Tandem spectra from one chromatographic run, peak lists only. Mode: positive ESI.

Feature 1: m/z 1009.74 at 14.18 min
mass,I(rel)
507.428,1000
508.435,174
525.373,785
526.490,166
622.411,123
634.507,214
640.556,184
691.540,223
782.520,200
895.602,131

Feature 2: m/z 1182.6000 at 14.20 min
mass,I(rel)
678.461,710
679.500,237
864.532,281
879.604,299
1069.588,335
1070.581,193
1138.642,1000
1139.631,513
1164.622,480
1165.687,356

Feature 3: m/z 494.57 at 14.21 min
mass,I(rel)
381.809,696
427.682,458
446.679,432
457.963,509
465.293,604
470.699,1000
476.199,586
480.399,519
481.980,817
485.236,601

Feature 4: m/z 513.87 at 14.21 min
mass,I(rel)
271.050,65
319.901,158
328.784,57
399.761,61
447.355,63
455.900,86
456.530,336
495.605,77
504.389,1000
505.084,498

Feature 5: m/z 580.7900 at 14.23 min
mass,I(rel)
313.194,294
384.363,440
442.227,277
467.253,366
468.335,322
539.179,282
554.473,282
562.482,489
563.447,1000
564.506,426

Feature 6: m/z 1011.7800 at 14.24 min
mass,I(rel)
507.453,884
508.459,1000
509.352,237
525.396,625
526.343,1000
527.378,273
635.623,296
651.582,232
692.591,257
783.573,259

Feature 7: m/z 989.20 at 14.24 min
mass,I(rel)
384.366,278
631.891,490
632.711,563
653.681,333
814.571,278
850.733,226
933.097,251
956.794,408
970.525,1000
971.517,805

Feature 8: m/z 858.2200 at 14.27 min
mass,I(rel)
370.060,145
378.226,57
614.211,268
631.328,1000
679.429,132
739.335,60
819.226,63
839.603,111
840.424,175
841.332,65

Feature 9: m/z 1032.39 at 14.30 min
mass,I(rel)
852.411,143
866.402,297
884.481,177
885.660,142
987.593,102
995.534,100
996.552,99
1003.593,142
1013.422,1000
1014.514,718

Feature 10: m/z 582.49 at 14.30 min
mass,I(rel)
443.377,131
508.001,158
517.225,1000
518.550,297
550.053,256
564.081,344
564.689,136
565.328,231
572.675,236
573.340,147

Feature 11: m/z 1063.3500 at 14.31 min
mass,I(rel)
541.256,39
542.401,44
976.377,121
993.274,51
994.338,193
1007.516,78
1008.559,458
1025.364,332
1026.277,1000
1027.409,129

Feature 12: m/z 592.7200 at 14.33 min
mass,I(rel)
246.151,81
413.267,51
441.301,65
514.122,43
518.495,111
519.425,49
527.515,1000
528.451,269
583.125,111
583.864,106

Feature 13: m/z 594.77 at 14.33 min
mass,I(rel)
515.369,114
522.423,138
528.584,289
529.488,1000
530.396,369
537.311,99
576.367,331
577.366,224
584.802,175
586.215,127

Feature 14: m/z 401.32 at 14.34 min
mass,I(rel)
243.217,54
289.326,77
322.651,66
329.658,92
341.176,1000
380.082,180
383.201,94
385.914,214
391.658,229
394.747,488

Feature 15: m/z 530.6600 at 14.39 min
mass,I(rel)
180.097,203
265.060,110
398.134,234
398.814,109
431.693,147
441.272,431
507.440,119
508.257,251
516.887,92
521.454,1000

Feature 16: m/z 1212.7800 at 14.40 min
mass,I(rel)
692.586,154
693.574,154
894.679,156
1083.901,322
1084.672,1000
1085.709,482
1167.692,562
1168.665,208
1193.654,300
1194.633,135

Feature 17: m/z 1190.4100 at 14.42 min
mass,I(rel)
796.381,35
880.506,159
881.430,300
882.485,37
898.585,110
899.496,216
1042.550,36
1059.514,157
1060.448,1000
1061.490,108

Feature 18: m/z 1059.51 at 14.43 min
mass,I(rel)
555.441,149
602.320,75
619.365,67
777.396,129
795.388,244
862.472,254
880.374,456
1015.548,126
1041.553,621
1042.565,1000

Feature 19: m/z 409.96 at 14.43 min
mass,I(rel)
257.097,96
264.883,71
279.287,498
305.960,222
318.862,178
327.668,356
389.234,429
395.212,397
397.704,71
403.849,1000

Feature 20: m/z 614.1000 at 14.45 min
mass,I(rel)
513.249,577
514.339,124
549.384,147
550.306,177
550.915,129
567.364,174
582.959,241
591.816,882
592.484,498
605.239,1000

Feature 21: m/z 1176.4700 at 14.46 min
mass,I(rel)
850.506,27
866.723,63
867.474,217
868.477,80
884.557,55
885.417,139
1028.596,64
1029.537,74
1046.451,1000
1047.525,109

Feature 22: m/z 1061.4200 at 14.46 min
mass,I(rel)
778.417,81
796.387,189
863.437,167
864.368,72
880.592,88
881.435,257
1016.449,106
1042.493,430
1043.459,1000
1044.584,235

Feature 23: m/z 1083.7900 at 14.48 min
mass,I(rel)
541.340,349
565.331,402
638.469,181
765.601,270
893.493,332
894.621,289
1039.613,1000
1040.626,835
1065.669,481
1066.672,517

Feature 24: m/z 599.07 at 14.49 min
mass,I(rel)
453.781,28
520.152,41
525.209,35
525.897,74
533.845,141
534.487,1000
535.470,60
536.330,22
537.148,19
589.743,30

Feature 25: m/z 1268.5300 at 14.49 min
mass,I(rel)
795.000,460
868.675,428
895.421,390
1022.372,386
1023.438,449
1144.446,383
1187.261,1000
1210.953,866
1223.318,514
1250.919,720

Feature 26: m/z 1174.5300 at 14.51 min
mass,I(rel)
799.294,33
849.489,76
866.483,266
867.543,188
884.422,172
1027.492,183
1028.482,162
1044.725,110
1045.493,1000
1156.492,53

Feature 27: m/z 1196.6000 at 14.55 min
mass,I(rel)
678.465,549
878.539,292
893.601,235
1069.684,304
1070.630,140
1083.589,258
1152.594,1000
1153.661,521
1178.711,531
1179.718,412

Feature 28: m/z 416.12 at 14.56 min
mass,I(rel)
277.966,18
356.335,22
357.753,23
395.243,1000
396.237,94
401.029,216
401.809,40
403.396,38
404.357,41
409.334,37

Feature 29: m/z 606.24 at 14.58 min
mass,I(rel)
460.934,126
519.512,24
527.373,53
528.228,39
532.968,15
541.277,1000
541.880,404
542.543,182
543.797,20
544.814,12

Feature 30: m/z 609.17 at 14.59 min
mass,I(rel)
542.760,188
543.720,1000
544.526,146
577.101,99
577.889,58
586.564,116
587.788,81
591.462,80
599.523,388
600.776,96

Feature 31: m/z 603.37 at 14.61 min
mass,I(rel)
275.274,162
459.961,162
461.517,308
513.230,210
517.087,141
545.427,144
549.428,151
584.282,339
585.407,1000
593.593,362

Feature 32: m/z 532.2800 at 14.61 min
mass,I(rel)
180.018,101
251.019,42
406.376,80
432.805,88
440.733,50
441.799,940
509.358,186
517.534,58
522.525,1000
523.553,83

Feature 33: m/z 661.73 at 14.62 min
mass,I(rel)
333.252,276
349.179,89
351.302,411
545.357,231
546.450,68
563.349,123
591.349,94
625.435,65
643.457,1000
644.473,238

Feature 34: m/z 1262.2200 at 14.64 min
mass,I(rel)
499.405,184
739.596,199
1115.964,329
1148.928,209
1182.184,1000
1196.851,235
1216.658,172
1225.681,317
1242.740,191
1243.863,297

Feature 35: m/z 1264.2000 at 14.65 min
mass,I(rel)
499.535,92
500.413,58
711.065,165
712.109,100
722.266,250
723.379,155
937.615,53
1182.296,1000
1183.236,998
1226.871,281

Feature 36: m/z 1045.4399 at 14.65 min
mass,I(rel)
831.501,128
848.483,207
865.494,92
866.410,239
1000.470,99
1001.544,154
1009.527,235
1026.956,315
1027.693,1000
1028.643,460

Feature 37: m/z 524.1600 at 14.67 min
mass,I(rel)
180.017,159
251.046,64
398.365,212
424.903,84
433.746,1000
434.429,475
501.428,193
509.462,69
514.205,680
514.947,742

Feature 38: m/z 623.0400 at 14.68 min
mass,I(rel)
536.188,106
549.420,96
558.175,211
558.789,105
591.677,435
592.368,165
600.891,1000
605.084,152
613.261,491
614.079,681

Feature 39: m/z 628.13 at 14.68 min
mass,I(rel)
563.369,109
567.451,1000
568.471,488
596.628,242
605.284,156
606.178,148
609.402,835
610.454,272
618.307,567
619.047,211

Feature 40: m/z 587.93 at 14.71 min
mass,I(rel)
448.042,243
523.174,462
527.846,268
557.132,462
565.708,316
566.822,280
569.366,617
570.510,1000
578.478,327
579.407,264

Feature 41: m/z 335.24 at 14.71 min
mass,I(rel)
146.972,50
207.057,53
221.162,641
225.167,308
235.053,335
251.031,225
265.323,45
299.208,122
316.709,227
317.340,1000

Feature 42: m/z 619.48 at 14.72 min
mass,I(rel)
474.814,52
541.463,24
545.118,27
545.810,32
554.473,1000
555.337,399
556.011,28
597.512,24
601.250,41
609.991,99

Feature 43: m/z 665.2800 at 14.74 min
mass,I(rel)
353.385,205
575.411,169
599.877,1000
600.635,442
605.662,138
633.360,210
635.880,220
646.337,317
647.277,326
655.812,393

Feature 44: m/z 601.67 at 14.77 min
mass,I(rel)
485.025,156
527.354,162
535.932,387
536.728,326
537.377,367
564.947,304
583.274,426
584.539,195
592.060,1000
592.965,378

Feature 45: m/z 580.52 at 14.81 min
mass,I(rel)
234.055,432
262.074,1000
507.146,491
507.895,389
522.987,608
544.581,623
559.198,429
562.344,688
570.858,540
571.679,463

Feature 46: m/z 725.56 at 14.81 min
mass,I(rel)
646.548,276
651.960,229
661.366,234
668.154,384
680.717,250
687.811,253
693.015,460
707.206,1000
708.250,335
709.949,260

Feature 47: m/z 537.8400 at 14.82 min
mass,I(rel)
279.062,66
398.303,124
438.918,130
447.797,1000
501.389,81
514.577,74
515.378,157
519.417,117
523.467,147
528.547,858

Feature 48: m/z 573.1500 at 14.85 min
mass,I(rel)
513.110,496
524.923,422
530.210,762
541.186,921
541.932,571
547.368,338
554.423,573
555.403,1000
563.738,510
564.437,420

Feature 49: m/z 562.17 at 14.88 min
mass,I(rel)
355.224,53
416.860,89
483.323,74
483.936,61
490.444,88
495.722,93
497.413,1000
498.099,485
504.507,718
553.113,95

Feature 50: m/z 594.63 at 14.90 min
mass,I(rel)
489.556,360
521.346,689
534.585,369
559.263,458
563.004,774
573.996,780
576.522,364
577.447,677
585.034,935
586.499,1000

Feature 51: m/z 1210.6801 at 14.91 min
mass,I(rel)
706.474,687
707.618,167
879.560,432
880.717,146
892.596,262
1083.611,238
1166.736,1000
1167.752,492
1192.602,441
1193.624,353

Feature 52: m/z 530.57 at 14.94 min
mass,I(rel)
179.916,85
440.814,898
455.164,133
475.039,70
503.287,110
507.430,108
508.749,116
512.603,227
513.575,193
521.478,1000

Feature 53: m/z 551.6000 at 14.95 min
mass,I(rel)
461.439,488
470.374,229
478.940,188
487.241,397
491.172,1000
493.157,166
493.776,529
515.529,419
533.173,504
541.963,641

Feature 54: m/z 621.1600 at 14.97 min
mass,I(rel)
513.360,397
527.390,171
556.045,355
557.233,352
558.152,148
590.222,406
598.935,1000
599.654,515
611.754,917
612.522,737

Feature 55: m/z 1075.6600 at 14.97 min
mass,I(rel)
792.418,88
810.351,142
877.493,134
878.429,106
894.726,123
895.464,263
1030.474,115
1056.704,618
1057.548,1000
1058.489,344

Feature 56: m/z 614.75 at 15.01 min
mass,I(rel)
468.055,42
468.727,59
535.911,43
548.621,102
549.223,1000
549.967,957
551.329,64
592.654,59
604.895,82
605.683,140

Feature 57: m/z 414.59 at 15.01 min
mass,I(rel)
257.205,135
265.166,154
278.233,354
279.172,779
286.026,107
318.838,312
327.769,633
393.972,993
399.838,1000
402.957,94

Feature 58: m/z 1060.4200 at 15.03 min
mass,I(rel)
752.395,255
770.461,198
913.511,45
931.464,1000
1015.524,56
1023.664,51
1025.277,41
1041.479,305
1042.523,306
1043.518,72

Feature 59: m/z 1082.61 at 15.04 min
mass,I(rel)
527.385,98
578.349,65
764.530,62
765.517,106
955.565,1000
956.658,442
1038.598,320
1039.613,167
1064.643,125
1065.603,77

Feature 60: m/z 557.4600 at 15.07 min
mass,I(rel)
475.400,155
497.209,633
499.063,177
510.893,633
526.398,344
527.192,217
539.138,262
540.235,198
548.339,1000
549.073,727

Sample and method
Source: Okeania lorea
Mass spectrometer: LTQ Advantage Max spectrometer
Study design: Cyanobacterial samples identified as Okeania lorea were analysed by LC-MS/MS for GNPS molecular networking.
This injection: method: LTQ Advantage Max
Study: Cyanobacteria, Okeania lorea
